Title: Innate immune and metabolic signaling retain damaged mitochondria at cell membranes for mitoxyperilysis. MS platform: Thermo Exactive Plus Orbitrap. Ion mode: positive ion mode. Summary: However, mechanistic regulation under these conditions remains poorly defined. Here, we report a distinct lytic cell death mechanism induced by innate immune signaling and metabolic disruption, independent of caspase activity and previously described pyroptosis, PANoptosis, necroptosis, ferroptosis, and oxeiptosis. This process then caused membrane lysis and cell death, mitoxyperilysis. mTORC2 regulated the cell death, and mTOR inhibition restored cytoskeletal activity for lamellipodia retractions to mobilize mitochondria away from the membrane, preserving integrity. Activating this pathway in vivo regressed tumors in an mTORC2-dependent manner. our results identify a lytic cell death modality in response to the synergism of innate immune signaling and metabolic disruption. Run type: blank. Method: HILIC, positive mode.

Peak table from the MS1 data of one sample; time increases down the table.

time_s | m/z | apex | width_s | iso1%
181 | 99.068 | 8.8e4 | 17 | -
181 | 121.065 | 7.7e4 | 19 | -
184 | 61.048 | 2.1e5 | 16 | -
184 | 183.101 | 9.5e4 | 42 | -
186 | 124.050 | 6.1e5 | 9 | -
186 | 98.079 | 1.5e5 | 35 | -
186 | 309.256 | 1.3e5 | 19 | -
186 | 189.054 | 1.1e5 | 16 | -
186 | 127.098 | 9.2e4 | 33 | -
188 | 397.138 | 1.4e6 | 14 | 24
188 | 147.080 | 1.4e6 | 19 | -
188 | 367.164 | 1.3e6 | 23 | 17
188 | 298.281 | 8.8e5 | 23 | -
188 | 358.127 | 7.4e5 | 16 | 26
188 | 634.242 | 3.1e5 | 12 | -
188 | 152.045 | 2.4e5 | 26 | -
188 | 307.096 | 2.4e5 | 16 | -
188 | 350.137 | 1.9e5 | 9 | -
188 | 123.964 | 1.8e5 | 127 | -
188 | 639.197 | 1.7e5 | 19 | -
188 | 129.070 | 1.5e5 | 16 | -
188 | 191.129 | 1.4e5 | 42 | -
188 | 308.103 | 1.4e5 | 16 | -
188 | 640.200 | 1.3e5 | 9 | -
188 | 133.063 | 1.2e5 | 23 | -
188 | 148.097 | 1.2e5 | 31 | -
188 | 396.180 | 1.1e5 | 21 | -
188 | 156.113 | 9.5e4 | 38 | -
188 | 249.205 | 9.5e4 | 33 | -
188 | 266.255 | 8.9e4 | 59 | -
188 | 394.352 | 8.6e4 | 26 | -
188 | 91.621 | 8.6e4 | 23 | -
188 | 199.001 | 8.0e4 | 45 | -
188 | 195.123 | 7.9e4 | 26 | -
188 | 139.087 | 7.6e4 | 14 | -
193 | 131.962 | 1.3e5 | 64 | -
193 | 130.065 | 8.1e4 | 97 | -
195 | 382.200 | 3.1e5 | 21 | -
195 | 116.107 | 2.8e5 | 12 | -
195 | 158.096 | 1.7e5 | 66 | -
195 | 102.099 | 1.5e5 | 47 | -
195 | 344.214 | 1.3e5 | 97 | -
195 | 425.170 | 8.6e4 | 19 | -
195 | 226.118 | 8.0e4 | 26 | -
198 | 165.077 | 1.4e6 | 9 | 8
198 | 112.050 | 1.2e6 | 9 | -
198 | 125.083 | 1.2e6 | 9 | -
198 | 269.247 | 1.2e6 | 9 | -
198 | 125.082 | 1.1e6 | 9 | -
198 | 120.056 | 8.0e5 | 9 | -
198 | 156.077 | 7.7e5 | 9 | -
198 | 181.108 | 7.2e5 | 9 | -
198 | 149.095 | 6.7e5 | 9 | -
198 | 142.061 | 5.8e5 | 9 | -
198 | 142.097 | 4.9e5 | 9 | -
198 | 148.087 | 4.4e5 | 9 | -
198 | 162.090 | 2.8e5 | 9 | -
198 | 197.103 | 2.7e5 | 9 | -
198 | 164.118 | 2.0e5 | 9 | -
198 | 409.175 | 1.8e5 | 19 | -
198 | 183.124 | 1.3e5 | 26 | -
198 | 209.103 | 1.2e5 | 28 | -
198 | 97.101 | 1.2e5 | 26 | -
198 | 227.103 | 1.1e5 | 7 | -
198 | 183.101 | 1.0e5 | 12 | -
198 | 222.135 | 9.7e4 | 26 | -
198 | 219.047 | 8.0e4 | 28 | -
202 | 147.984 | 1.3e5 | 54 | -
202 | 308.127 | 1.3e5 | 24 | -
205 | 367.132 | 3.0e5 | 33 | 28
207 | 164.139 | 1.1e5 | 57 | -
210 | 68.049 | 1.7e6 | 10 | -
210 | 312.289 | 1.2e6 | 17 | 22
210 | 243.170 | 1.2e6 | 10 | -
210 | 156.077 | 1.2e6 | 10 | -
210 | 419.315 | 1.2e6 | 66 | -
210 | 121.063 | 8.2e5 | 10 | -
210 | 265.252 | 7.0e5 | 10 | -
210 | 243.135 | 6.3e5 | 10 | -
210 | 140.058 | 5.9e5 | 7 | -
210 | 238.154 | 5.1e5 | 10 | -
210 | 162.090 | 4.9e5 | 10 | -
210 | 237.221 | 4.8e5 | 10 | -
210 | 299.293 | 4.6e5 | 10 | -
210 | 189.113 | 4.5e5 | 19 | -
210 | 229.119 | 4.3e5 | 66 | -
210 | 758.218 | 3.8e5 | 10 | 44
210 | 150.085 | 3.8e5 | 10 | -
210 | 141.085 | 3.6e5 | 10 | -
210 | 200.093 | 3.6e5 | 10 | -
210 | 162.085 | 3.5e5 | 10 | -
210 | 245.189 | 3.3e5 | 10 | -
210 | 282.180 | 3.1e5 | 12 | -
210 | 182.092 | 2.9e5 | 10 | -
210 | 326.268 | 2.8e5 | 12 | -
210 | 84.044 | 2.7e5 | 17 | -
210 | 191.093 | 2.6e5 | 19 | -
210 | 139.061 | 2.4e5 | 10 | -
210 | 95.085 | 2.4e5 | 10 | -
210 | 255.174 | 2.2e5 | 10 | -
210 | 169.084 | 2.1e5 | 12 | -
210 | 109.063 | 2.1e5 | 17 | -
210 | 241.158 | 2.1e5 | 10 | -
210 | 164.082 | 1.8e5 | 31 | -
210 | 242.114 | 1.7e5 | 17 | -
210 | 164.095 | 1.6e5 | 14 | -
210 | 150.066 | 1.6e5 | 12 | -
210 | 258.193 | 1.4e5 | 19 | -
210 | 353.377 | 1.3e5 | 26 | -
210 | 235.205 | 1.3e5 | 12 | -
210 | 241.195 | 1.2e5 | 12 | -
210 | 151.112 | 1.1e5 | 10 | -
210 | 339.361 | 1.0e5 | 10 | -
210 | 88.021 | 1.0e5 | 19 | -
210 | 180.100 | 1.0e5 | 17 | -
210 | 244.177 | 9.8e4 | 19 | -
210 | 70.040 | 9.7e4 | 14 | -
210 | 73.028 | 9.6e4 | 12 | -
210 | 434.334 | 9.4e4 | 14 | -
210 | 254.114 | 8.6e4 | 45 | -
210 | 209.153 | 8.2e4 | 19 | -
210 | 205.108 | 7.9e4 | 22 | -
210 | 157.086 | 7.8e4 | 10 | -
210 | 235.190 | 7.5e4 | 22 | -
212 | 684.200 | 1.5e6 | 10 | 51
212 | 124.123 | 1.8e5 | 29 | -
212 | 123.115 | 1.3e5 | 17 | -
214 | 680.477 | 8.9e5 | 7 | -
214 | 284.161 | 1.1e5 | 54 | -
214 | 228.124 | 9.6e4 | 24 | -
219 | 151.098 | 1.7e6 | 12 | -
219 | 87.092 | 1.2e6 | 9 | -
219 | 192.124 | 7.6e5 | 12 | -
219 | 128.082 | 4.9e5 | 12 | -
219 | 73.076 | 4.1e5 | 9 | -
219 | 169.108 | 3.5e5 | 9 | -
219 | 102.066 | 3.4e5 | 9 | -
219 | 114.103 | 2.7e5 | 7 | -
219 | 194.103 | 2.6e5 | 21 | -
219 | 241.119 | 1.8e5 | 29 | -
219 | 247.130 | 1.7e5 | 14 | -
219 | 127.061 | 1.7e5 | 9 | -
219 | 218.103 | 1.6e5 | 7 | -
219 | 195.087 | 1.6e5 | 9 | -
219 | 180.088 | 1.4e5 | 7 | -
219 | 230.140 | 1.4e5 | 22 | -
219 | 204.088 | 1.3e5 | 14 | -
219 | 181.072 | 1.2e5 | 31 | -
219 | 257.150 | 1.1e5 | 38 | -
219 | 126.077 | 7.6e4 | 14 | -
222 | 617.354 | 1.0e6 | 7 | -
222 | 371.100 | 8.9e5 | 12 | -
222 | 372.099 | 1.7e5 | 12 | -
222 | 245.114 | 1.0e5 | 19 | -
222 | 150.090 | 8.9e4 | 12 | -
222 | 283.141 | 8.8e4 | 19 | -
222 | 355.069 | 8.7e4 | 12 | -
224 | 498.803 | 1.6e6 | 9 | 53
224 | 309.181 | 1.1e6 | 7 | -
224 | 149.023 | 7.3e5 | 9 | -
224 | 223.063 | 4.8e5 | 14 | -
224 | 279.158 | 3.2e5 | 9 | -
224 | 445.119 | 3.0e5 | 7 | -
224 | 328.247 | 2.2e5 | 9 | -
226 | 352.232 | 9.7e5 | 12 | -
226 | 368.388 | 7.0e5 | 7 | -
226 | 332.871 | 4.4e5 | 12 | 58
226 | 297.082 | 4.1e5 | 14 | -
226 | 242.175 | 3.8e5 | 12 | -
226 | 749.395 | 3.0e5 | 12 | -
226 | 123.116 | 2.2e5 | 9 | -
226 | 227.200 | 1.9e5 | 28 | -
229 | 285.169 | 6.4e5 | 7 | -
229 | 330.226 | 4.0e5 | 10 | -
229 | 263.148 | 3.4e5 | 28 | -
229 | 429.235 | 3.0e5 | 12 | -
229 | 235.132 | 2.5e5 | 12 | -
229 | 133.064 | 2.2e5 | 17 | -
229 | 153.091 | 2.1e5 | 9 | -
231 | 68.050 | 1.5e6 | 17 | -
231 | 201.123 | 1.5e6 | 14 | -
231 | 124.051 | 9.7e5 | 24 | -
231 | 100.039 | 9.6e5 | 21 | -
231 | 115.050 | 7.7e5 | 17 | -
231 | 95.024 | 5.6e5 | 17 | -
231 | 314.195 | 4.2e5 | 9 | -
231 | 166.109 | 4.2e5 | 14 | -
231 | 125.096 | 3.5e5 | 10 | -
231 | 199.169 | 2.7e5 | 45 | -
231 | 191.128 | 2.7e5 | 9 | -
231 | 216.124 | 2.7e5 | 59 | -
233 | 277.127 | 1.6e6 | 9 | -
233 | 137.082 | 1.5e6 | 14 | -
233 | 112.063 | 1.4e6 | 14 | -
233 | 165.113 | 1.1e6 | 33 | -
233 | 76.039 | 1.0e6 | 17 | -
233 | 190.108 | 1.0e6 | 23 | -
233 | 126.066 | 9.6e5 | 12 | -
233 | 176.093 | 9.5e5 | 23 | -
233 | 95.060 | 8.9e5 | 12 | -
233 | 150.102 | 7.8e5 | 33 | -
233 | 134.071 | 7.8e5 | 17 | -
233 | 326.341 | 7.2e5 | 9 | -
233 | 258.169 | 6.8e5 | 9 | -
233 | 277.164 | 6.5e5 | 9 | -
233 | 140.058 | 6.4e5 | 17 | -
233 | 177.113 | 5.9e5 | 17 | -
233 | 250.164 | 5.8e5 | 12 | -
233 | 425.774 | 5.7e5 | 9 | -
233 | 175.098 | 5.4e5 | 50 | -
233 | 141.091 | 5.3e5 | 9 | -
233 | 249.112 | 5.2e5 | 9 | -
233 | 96.056 | 5.0e5 | 17 | -
233 | 109.076 | 4.7e5 | 26 | -
233 | 286.200 | 4.5e5 | 9 | -
233 | 188.093 | 4.4e5 | 57 | -
233 | 231.135 | 4.2e5 | 35 | -
233 | 322.221 | 4.0e5 | 9 | -
233 | 284.185 | 3.4e5 | 12 | -
233 | 221.117 | 3.3e5 | 12 | -
233 | 70.065 | 3.3e5 | 63 | -
233 | 111.066 | 3.1e5 | 17 | -
233 | 152.045 | 3.0e5 | 14 | -
233 | 100.050 | 3.0e5 | 26 | -
233 | 152.082 | 2.8e5 | 57 | -
233 | 272.185 | 2.6e5 | 33 | -
233 | 111.055 | 2.6e5 | 28 | -
233 | 126.093 | 2.5e5 | 35 | -
233 | 267.231 | 2.4e5 | 19 | -
233 | 197.103 | 2.3e5 | 42 | -
233 | 115.087 | 2.2e5 | 21 | -
233 | 127.086 | 1.9e5 | 26 | -
233 | 227.104 | 1.9e5 | 19 | -
233 | 247.241 | 1.9e5 | 31 | -
233 | 108.056 | 1.8e5 | 21 | -
233 | 263.236 | 1.7e5 | 35 | -
233 | 284.294 | 1.6e5 | 12 | -
233 | 214.108 | 1.5e5 | 43 | -
233 | 193.108 | 1.5e5 | 12 | -
233 | 187.098 | 1.4e5 | 43 | -
233 | 123.092 | 1.4e5 | 19 | -
233 | 244.130 | 1.4e5 | 33 | -
233 | 223.111 | 1.3e5 | 19 | -
233 | 174.077 | 1.2e5 | 31 | -
236 | 120.056 | 1.3e6 | 17 | -
236 | 149.095 | 8.9e5 | 12 | -
236 | 280.175 | 8.9e5 | 17 | -
236 | 309.205 | 8.2e5 | 14 | -
236 | 148.087 | 6.1e5 | 38 | -
236 | 204.124 | 4.8e5 | 57 | -
236 | 295.226 | 3.7e5 | 42 | -
236 | 135.066 | 3.2e5 | 78 | -
236 | 291.195 | 2.6e5 | 14 | -
236 | 140.077 | 2.6e5 | 38 | -
236 | 109.064 | 2.1e5 | 16 | -
236 | 253.216 | 2.1e5 | 21 | -
236 | 121.076 | 1.4e5 | 26 | -
238 | 253.143 | 9.5e5 | 12 | -
238 | 217.122 | 6.0e5 | 12 | -
238 | 312.289 | 5.6e5 | 19 | -
238 | 235.084 | 5.1e5 | 12 | -
238 | 149.132 | 4.6e5 | 52 | -
238 | 281.210 | 4.6e5 | 12 | -
238 | 271.153 | 4.5e5 | 14 | -
238 | 213.148 | 4.5e5 | 14 | -
238 | 270.169 | 4.4e5 | 9 | -
238 | 388.268 | 4.2e5 | 9 | -
238 | 86.060 | 3.1e5 | 31 | -
238 | 411.273 | 2.6e5 | 14 | -
238 | 263.200 | 2.4e5 | 9 | -
238 | 199.132 | 2.3e5 | 21 | -
240 | 97.065 | 1.4e6 | 14 | -
240 | 253.179 | 1.2e6 | 9 | -
240 | 171.101 | 1.1e6 | 42 | -
240 | 239.164 | 8.5e5 | 35 | -
240 | 251.164 | 6.5e5 | 59 | -
240 | 235.169 | 4.6e5 | 38 | -
240 | 235.132 | 3.8e5 | 14 | -
240 | 265.179 | 3.6e5 | 21 | -
240 | 239.200 | 3.5e5 | 26 | -
240 | 193.159 | 3.1e5 | 26 | -
240 | 225.184 | 3.1e5 | 19 | -
240 | 249.184 | 2.9e5 | 40 | -
240 | 207.174 | 2.8e5 | 14 | -
240 | 367.247 | 2.3e5 | 40 | -
240 | 267.195 | 2.3e5 | 52 | -
240 | 241.179 | 2.2e5 | 17 | -
240 | 297.205 | 2.1e5 | 54 | -
240 | 177.164 | 2.0e5 | 49 | -
240 | 337.236 | 1.9e5 | 19 | -
240 | 219.174 | 1.9e5 | 61 | -
240 | 245.150 | 1.9e5 | 42 | -
240 | 182.126 | 1.5e5 | 14 | -
240 | 233.117 | 1.5e5 | 9 | -
240 | 215.143 | 1.3e5 | 50 | -
243 | 337.221 | 1.6e6 | 12 | -
243 | 351.237 | 1.6e6 | 7 | -
243 | 292.211 | 1.4e6 | 9 | -
243 | 211.169 | 2.8e5 | 23 | -
243 | 151.148 | 2.5e5 | 49 | -
243 | 251.200 | 2.4e5 | 47 | -
243 | 344.242 | 2.1e5 | 38 | -
245 | 175.133 | 1.5e6 | 9 | -
245 | 123.117 | 1.0e6 | 16 | -
245 | 169.122 | 1.0e6 | 40 | -
245 | 172.169 | 6.3e5 | 12 | -
245 | 299.184 | 6.3e5 | 14 | -
245 | 163.075 | 6.3e5 | 7 | -
245 | 217.143 | 5.4e5 | 14 | -
245 | 304.211 | 5.0e5 | 14 | -
245 | 159.101 | 4.7e5 | 19 | -
245 | 266.159 | 3.9e5 | 7 | -
245 | 359.203 | 3.5e5 | 14 | -
245 | 217.107 | 3.2e5 | 14 | -
245 | 167.070 | 2.8e5 | 23 | -
245 | 128.118 | 1.9e5 | 40 | -
245 | 265.215 | 1.3e5 | 28 | -
247 | 138.102 | 1.5e6 | 33 | -
247 | 165.077 | 1.4e6 | 19 | -
247 | 257.135 | 1.2e6 | 7 | -
247 | 87.092 | 1.1e6 | 16 | -
247 | 138.066 | 9.7e5 | 12 | -
247 | 124.051 | 9.6e5 | 12 | -
247 | 111.092 | 9.5e5 | 31 | -
247 | 115.050 | 7.7e5 | 12 | -
247 | 145.122 | 7.5e5 | 26 | -
247 | 154.097 | 7.4e5 | 12 | -
247 | 119.081 | 6.7e5 | 12 | -
247 | 181.108 | 6.7e5 | 16 | -
247 | 99.092 | 6.4e5 | 16 | -
247 | 143.107 | 6.1e5 | 40 | -
247 | 203.128 | 5.8e5 | 14 | -
247 | 103.086 | 5.7e5 | 16 | -
247 | 142.061 | 5.4e5 | 16 | -
247 | 237.184 | 5.1e5 | 38 | -
247 | 83.024 | 4.9e5 | 14 | -
247 | 153.077 | 4.6e5 | 12 | -
247 | 142.097 | 4.5e5 | 12 | -
247 | 69.045 | 4.4e5 | 14 | -
247 | 271.190 | 4.1e5 | 23 | -
247 | 164.093 | 4.0e5 | 57 | -
247 | 206.103 | 3.9e5 | 57 | -
247 | 87.055 | 3.9e5 | 12 | -
247 | 140.118 | 3.2e5 | 38 | -
247 | 220.119 | 3.0e5 | 47 | -
247 | 114.066 | 3.0e5 | 47 | -
247 | 144.077 | 2.7e5 | 38 | -
247 | 61.048 | 2.6e5 | 38 | -
247 | 71.060 | 2.6e5 | 38 | -
247 | 183.087 | 2.3e5 | 50 | -
247 | 208.119 | 2.3e5 | 40 | -
247 | 258.145 | 2.2e5 | 31 | -
247 | 271.205 | 1.8e5 | 38 | -
247 | 113.107 | 1.7e5 | 40 | -
250 | 94.052 | 1.6e6 | 9 | -
250 | 112.050 | 1.6e6 | 12 | -
250 | 72.068 | 1.5e6 | 12 | -
250 | 83.085 | 1.5e6 | 66 | -
250 | 498.803 | 1.4e6 | 12 | 55
250 | 68.049 | 1.4e6 | 9 | -
250 | 340.232 | 1.2e6 | 19 | -
250 | 153.127 | 1.1e6 | 26 | -
250 | 76.039 | 1.0e6 | 16 | -
250 | 112.063 | 8.7e5 | 9 | -
250 | 113.071 | 8.6e5 | 14 | -
250 | 238.164 | 8.3e5 | 16 | -
250 | 243.120 | 7.7e5 | 12 | -
250 | 191.143 | 6.1e5 | 12 | -
250 | 121.063 | 5.9e5 | 16 | -
250 | 207.138 | 5.6e5 | 47 | -
250 | 125.071 | 4.6e5 | 14 | -
250 | 323.205 | 4.5e5 | 16 | -
250 | 79.029 | 4.5e5 | 31 | -
250 | 640.391 | 4.4e5 | 9 | 98
250 | 72.044 | 4.2e5 | 16 | -
250 | 108.068 | 3.6e5 | 31 | -
250 | 66.034 | 3.6e5 | 19 | -
250 | 332.870 | 3.6e5 | 9 | -
250 | 111.117 | 3.3e5 | 42 | -
250 | 86.084 | 3.1e5 | 9 | -
250 | 206.140 | 2.8e5 | 50 | -
250 | 215.104 | 2.8e5 | 50 | -
250 | 152.118 | 2.6e5 | 50 | -
250 | 75.055 | 2.6e5 | 31 | -
250 | 219.135 | 2.5e5 | 38 | -
250 | 427.263 | 2.2e5 | 14 | -
250 | 180.124 | 2.2e5 | 40 | -
250 | 189.113 | 2.0e5 | 24 | -
250 | 145.086 | 2.0e5 | 16 | -
250 | 332.206 | 1.9e5 | 16 | -
250 | 218.140 | 1.9e5 | 42 | -
250 | 157.013 | 1.9e5 | 42 | -
250 | 362.216 | 1.8e5 | 35 | -
250 | 164.118 | 1.7e5 | 59 | -
252 | 264.172 | 1.3e6 | 9 | -
252 | 318.190 | 1.3e6 | 9 | -
252 | 123.117 | 1.2e6 | 14 | -
252 | 237.148 | 1.2e6 | 16 | -
252 | 262.164 | 9.1e5 | 9 | -
252 | 183.138 | 7.2e5 | 45 | -
